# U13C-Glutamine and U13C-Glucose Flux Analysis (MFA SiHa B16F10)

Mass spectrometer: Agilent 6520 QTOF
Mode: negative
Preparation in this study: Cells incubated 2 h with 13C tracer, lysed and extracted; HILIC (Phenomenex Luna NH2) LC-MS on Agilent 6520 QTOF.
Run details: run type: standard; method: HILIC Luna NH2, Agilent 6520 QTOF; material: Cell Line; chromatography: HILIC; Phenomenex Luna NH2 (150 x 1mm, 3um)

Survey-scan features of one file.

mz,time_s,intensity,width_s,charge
291.101,395,9.6e2,9,-
423.270,397,1.1e3,13,-
429.198,398,1.4e3,5,-
331.253,399,1.0e3,17,-
291.105,400,1.2e3,23,-
565.320,400,1.1e3,23,-
378.278,400,9.6e2,21,-
312.904,401,2.1e3,20,-
894.948,401,1.8e3,94,-
196.906,401,1.2e3,15,-
588.267,401,1.1e3,10,-
551.320,401,9.5e2,12,-
267.147,402,1.7e3,19,-
450.303,402,1.1e3,9,-
220.065,402,1.1e3,77,-
411.229,402,1.1e3,39,-
454.274,403,1.6e3,9,-
413.827,403,1.4e3,43,-
461.275,403,9.9e2,23,-
396.872,404,1.2e3,10,-
339.328,404,1.1e3,47,-
529.302,404,9.5e2,15,-
372.955,405,1.7e3,14,-
256.962,405,1.5e3,32,-
509.329,405,1.5e3,29,-
425.276,405,1.2e3,11,-
486.262,405,1.1e3,14,-
513.302,406,2.5e3,12,-
214.914,406,1.5e3,22,-
316.924,406,1.3e3,10,-
422.992,408,1.7e3,81,-
524.231,408,1.2e3,12,-
482.958,408,9.7e2,29,-
709.188,408,9.5e2,116,-
309.180,409,1.2e3,11,-
325.182,410,1.5e3,10,-
433.301,410,1.1e3,14,-
463.286,410,9.3e2,16,-
498.316,411,2.5e3,26,-
480.289,411,1.9e3,8,-
493.312,411,1.5e3,27,-
414.830,411,1.2e3,15,-
423.274,411,1.2e3,5,-
512.305,411,1.1e3,8,-
312.003,411,9.9e2,106,-
429.211,413,1.6e3,17,-
330.019,413,9.7e2,20,-
623.206,414,2.0e3,106,-
499.304,414,1.6e3,91,-
465.295,414,1.3e3,13,-
435.277,414,1.2e3,24,-
455.258,414,1.2e3,16,-
299.130,415,1.1e3,6,-
468.248,415,9.8e2,11,-
588.266,415,9.7e2,21,-
480.284,416,1.9e3,5,-
1000.931,416,1.1e3,108,-
485.260,417,1.9e3,52,-
325.180,417,1.8e3,12,-
372.952,417,1.7e3,44,-
523.320,417,1.6e3,86,-
451.161,417,1.1e3,7,-
581.365,418,1.6e3,58,-
649.225,418,1.6e3,35,-
316.928,418,1.2e3,90,-
450.312,419,1.1e3,11,-
382.161,419,9.4e2,13,-
511.291,420,2.0e3,47,-
295.160,420,2.0e3,95,-
1002.927,420,1.1e3,19,-
473.290,421,1.4e3,18,-
309.177,421,1.1e3,13,-
196.906,421,1.0e3,20,-
487.290,422,2.3e3,29,-
465.299,422,1.3e3,6,-
493.308,422,1.2e3,14,-
332.000,422,1.2e3,33,-
585.334,422,1.1e3,12,-
346.016,422,1.1e3,10,-
1040.043,423,2.5e3,334,-
130.989,423,1.2e3,9,-
275.881,423,1.0e3,82,-
547.225,423,9.8e2,8,-
481.299,424,1.6e3,19,-
130.967,424,1.4e3,35,-
521.309,424,1.0e3,11,-
447.273,425,9.9e2,16,-
449.292,426,1.6e3,41,-
325.022,426,1.1e3,45,-
439.268,426,9.7e2,24,-
339.191,426,9.4e2,22,-
523.327,427,1.4e3,9,-
214.916,427,1.3e3,10,-
537.300,427,1.2e3,17,-
339.123,427,1.1e3,36,-
571.243,428,2.4e3,62,-
470.263,428,1.1e3,24,-
583.328,428,1.1e3,8,-
368.187,429,1.5e3,75,-
491.803,429,1.2e3,73,-
329.232,429,1.0e3,49,-
588.272,429,9.6e2,7,-
465.295,430,1.5e3,56,-
363.828,430,1.1e3,27,-
345.080,430,9.7e2,7,-
573.237,430,9.4e2,31,-
509.326,431,1.6e3,27,-
211.069,431,1.3e3,16,-
311.169,431,1.2e3,50,-
382.169,431,1.1e3,23,-
493.314,432,1.5e3,17,-
572.238,432,1.1e3,20,-
451.166,432,9.7e2,25,-
525.297,433,1.4e3,8,-
463.285,433,1.0e3,18,-
414.824,434,1.5e3,21,-
256.087,434,1.2e3,44,-
314.985,434,1.1e3,17,-
346.016,435,1.1e3,26,-
1015.994,435,1.0e3,8,-
649.215,436,1.5e3,10,-
408.281,436,1.4e3,22,-
311.164,436,1.2e3,24,-
289.058,436,1.2e3,13,-
177.043,436,1.1e3,39,-
334.145,436,9.7e2,34,-
389.983,436,9.6e2,39,-
496.318,437,1.7e3,21,-
493.304,437,1.3e3,6,-
447.270,437,9.4e2,9,-
247.042,438,1.4e3,58,-
413.824,439,1.5e3,31,-
523.316,439,1.3e3,10,-
405.983,439,9.4e2,61,-
211.065,440,1.3e3,7,-
307.192,440,1.1e3,9,-
385.210,440,1.1e3,10,-
553.298,440,9.8e2,17,-
391.968,441,1.7e3,45,-
423.275,441,1.3e3,21,-
416.141,441,1.2e3,15,-
433.301,441,1.0e3,9,-
435.281,441,9.9e2,8,-
309.181,441,9.8e2,9,-
958.981,442,1.6e3,8,-
565.313,442,1.1e3,15,-
258.078,442,1.0e3,27,-
339.122,442,9.5e2,23,-
512.296,442,9.4e2,33,-
428.254,444,1.7e3,136,-
521.306,444,1.0e3,11,-
449.292,445,1.7e3,29,-
496.312,445,1.4e3,7,-
295.159,446,2.0e3,31,-
537.295,446,1.3e3,8,-
617.350,446,1.1e3,57,-
605.194,446,1.0e3,47,-
473.286,447,1.3e3,13,-
372.948,447,1.3e3,9,-
541.326,447,9.3e2,12,-
325.180,448,1.5e3,19,-
998.020,448,1.2e3,39,-
512.288,448,1.1e3,12,-
827.989,448,9.5e2,34,-
429.202,449,1.5e3,16,-
325.024,449,1.0e3,8,-
484.288,449,9.4e2,25,-
546.230,450,1.8e3,36,-
585.341,450,1.3e3,128,-
423.277,450,1.3e3,5,-
289.061,450,1.2e3,6,-
339.197,450,9.8e2,11,-
307.187,451,1.1e3,30,-
565.318,451,1.1e3,16,-
267.147,452,1.9e3,61,-
425.285,452,1.1e3,6,-
624.206,452,1.1e3,7,1
447.269,452,1.1e3,7,-
551.329,452,9.4e2,11,-
299.129,453,1.2e3,53,-
196.904,453,1.0e3,13,-
557.224,454,9.8e2,11,-
554.216,454,9.6e2,25,-
258.079,454,9.4e2,6,-
572.249,455,9.9e2,19,-
482.959,455,9.4e2,53,-
351.097,456,9.7e2,12,-
583.335,457,1.2e3,7,-
631.226,457,9.7e2,7,-
546.228,459,1.7e3,10,-
649.220,459,1.4e3,49,-
435.276,459,1.2e3,47,-
414.825,460,1.2e3,17,-
130.966,460,1.1e3,5,-
130.990,460,1.1e3,5,-
301.101,460,1.0e3,44,-
312.005,460,9.4e2,27,-
309.173,461,1.5e3,5,-
335.062,461,1.4e3,39,-
581.526,461,1.3e3,39,-
450.314,462,1.3e3,32,-
382.163,462,9.7e2,31,-
515.316,463,1.2e3,19,-
413.829,464,1.2e3,15,-
691.979,464,1.0e3,82,-
547.224,464,9.9e2,12,-
276.877,464,9.6e2,27,-
314.986,465,1.0e3,24,-
234.924,466,2.2e3,30,-
429.204,466,1.7e3,11,-
381.836,466,9.8e2,77,-
275.880,466,9.7e2,13,-
521.317,466,9.5e2,7,-
571.500,467,1.0e3,34,-
449.296,468,1.6e3,7,-
583.339,468,1.1e3,7,-
565.314,468,1.0e3,12,-
573.233,468,1.0e3,20,-
353.137,468,9.9e2,22,-
511.288,469,2.2e3,36,-
546.237,469,1.6e3,15,-
325.175,469,1.5e3,29,-
425.271,469,1.2e3,7,-
539.311,470,1.2e3,5,-
855.983,471,1.2e3,98,-
433.297,471,1.2e3,63,-
321.205,471,1.1e3,41,-
177.042,471,9.6e2,14,-
295.162,472,1.7e3,9,-
385.213,472,1.1e3,33,-
521.309,472,9.8e2,7,-
311.167,473,1.2e3,12,-
572.242,473,1.2e3,18,-
421.232,473,9.8e2,23,-
239.914,476,2.2e3,67,-
325.180,477,1.7e3,11,-
329.229,477,9.4e2,6,-
450.936,478,1.6e3,7,-
551.314,478,9.9e2,13,-
368.187,479,1.6e3,71,-
130.966,479,1.3e3,13,-
451.173,480,1.2e3,10,-
583.328,480,1.1e3,25,-
307.185,481,1.1e3,22,-
512.296,481,9.9e2,32,-
546.229,482,1.7e3,34,-
537.297,482,1.3e3,16,-
538.321,482,1.1e3,48,-
309.175,483,1.4e3,16,-
450.307,483,1.2e3,14,-
527.301,483,1.1e3,18,-
582.364,483,9.9e2,12,-
473.288,484,1.7e3,17,-
316.927,484,1.4e3,30,-
617.350,484,1.0e3,5,-
312.002,484,1.0e3,94,-
180.990,484,9.6e2,20,-
510.305,484,9.4e2,14,-
267.145,485,2.3e3,8,-
330.014,485,1.3e3,105,-
177.041,485,1.1e3,15,-
631.213,485,1.1e3,20,-
470.263,485,1.1e3,16,-
258.075,485,9.5e2,40,-
509.323,486,1.6e3,25,-
496.313,486,1.5e3,37,-
256.086,486,1.3e3,28,-
325.022,486,1.3e3,31,-
301.101,486,1.1e3,31,-
541.331,486,1.1e3,15,-
373.053,486,1.0e3,43,-
284.268,487,1.6e3,191,-
523.323,487,1.5e3,49,-
423.271,487,1.3e3,48,-
116.929,487,1.2e3,67,-
331.250,487,1.0e3,24,-
220.066,487,9.8e2,61,-
467.303,488,2.2e3,207,-
256.960,488,2.1e3,74,-
435.280,488,1.4e3,13,-
581.525,488,1.3e3,45,1
484.290,488,1.2e3,14,-
309.995,488,1.2e3,21,-
391.966,489,1.8e3,27,-
339.193,489,1.2e3,50,-
334.141,489,1.1e3,32,-
488.287,489,1.0e3,19,-
408.281,490,1.5e3,65,-
425.206,490,9.4e2,11,-
389.982,491,1.2e3,87,-
524.310,491,1.1e3,19,-
272.088,492,1.1e3,65,-
321.203,492,1.0e3,7,-
353.139,492,9.9e2,14,-
588.258,492,9.5e2,6,-
481.302,493,1.5e3,32,-
325.175,493,1.5e3,12,-
346.018,493,1.0e3,33,-
299.131,494,1.3e3,7,-
346.013,494,1.2e3,14,-
311.166,494,1.2e3,9,-
572.237,494,1.0e3,10,-
727.995,495,1.6e3,28,-
314.986,495,1.5e3,24,-
294.101,495,1.1e3,28,-
530.317,495,9.4e2,15,-
489.284,496,1.0e3,7,-
220.067,496,1.0e3,10,-
552.231,496,9.6e2,10,-
309.992,496,9.3e2,11,-
379.253,497,2.5e3,38,-
465.295,497,1.7e3,23,-
557.221,498,1.1e3,12,-
337.899,498,1.0e3,49,-
587.242,498,1.0e3,12,-
585.344,499,1.3e3,5,-
435.273,499,1.3e3,12,-
551.319,499,1.2e3,25,-
279.163,499,1.0e3,45,-
486.260,499,1.0e3,55,-
202.054,499,9.8e2,41,-
448.281,499,9.4e2,12,-
623.206,500,2.0e3,91,-
411.231,500,1.3e3,40,-
537.291,500,1.2e3,10,-
491.806,500,1.2e3,7,-
346.018,500,1.2e3,15,-
421.238,500,1.0e3,21,-
581.361,501,1.7e3,33,1
509.319,501,1.6e3,8,-
365.226,501,9.6e2,16,-
289.063,502,1.3e3,26,-
455.262,502,1.3e3,17,-
299.127,502,1.2e3,16,-
373.868,502,1.2e3,70,-
553.295,502,1.0e3,10,-
335.905,502,1.0e3,5,-
430.293,502,1.0e3,25,-
575.275,502,9.9e2,19,-
291.103,503,1.4e3,98,-
482.957,503,1.1e3,25,-
573.235,503,1.1e3,14,-
254.022,503,9.9e2,19,-
211.067,504,1.7e3,35,-
547.223,504,1.1e3,17,-
512.293,504,1.1e3,21,-
605.202,504,1.1e3,8,-
449.293,505,2.0e3,64,-
414.831,505,1.6e3,16,-
385.211,505,1.5e3,90,-
89.025,505,1.3e3,23,-
299.133,505,1.2e3,11,-
382.163,505,1.2e3,5,-
482.288,505,9.9e2,6,-
431.839,506,1.8e3,11,-
499.309,506,1.8e3,8,-
463.296,506,1.4e3,12,-
276.880,506,1.1e3,70,-
572.246,506,1.1e3,7,-
1000.932,506,1.0e3,72,-
309.997,506,9.4e2,8,-
339.197,507,1.6e3,8,-
458.232,507,1.5e3,89,-
309.176,507,1.5e3,30,-
335.063,507,1.5e3,125,-
275.881,507,1.2e3,35,-
332.002,507,1.2e3,53,-
314.986,507,1.2e3,27,-
274.053,507,9.5e2,15,-
509.327,508,1.9e3,18,-
214.914,508,1.8e3,49,-
539.314,508,1.3e3,6,-
478.276,508,1.1e3,20,-
250.075,508,9.9e2,10,-
588.260,508,9.5e2,15,-
331.998,509,1.1e3,11,-
450.315,510,1.5e3,21,-
311.220,510,1.0e3,29,-
258.081,510,9.9e2,10,-
220.064,511,1.3e3,19,-
526.311,511,1.1e3,29,-
447.269,511,1.1e3,12,-
617.351,511,9.5e2,12,-
683.174,512,1.4e3,70,-
307.188,512,1.2e3,28,-
605.199,512,1.1e3,9,-
484.292,512,1.1e3,32,-
338.893,512,1.1e3,9,-
425.261,513,1.3e3,7,-
583.336,513,1.1e3,11,-
353.132,513,9.5e2,8,-
408.990,513,9.3e2,36,-
485.261,514,2.2e3,58,-
855.986,514,1.1e3,86,-
631.218,514,1.1e3,22,-
482.274,514,1.1e3,8,-
351.099,514,1.0e3,54,-
258.922,514,9.9e2,19,-
465.296,515,1.8e3,39,-
447.273,515,1.2e3,59,-
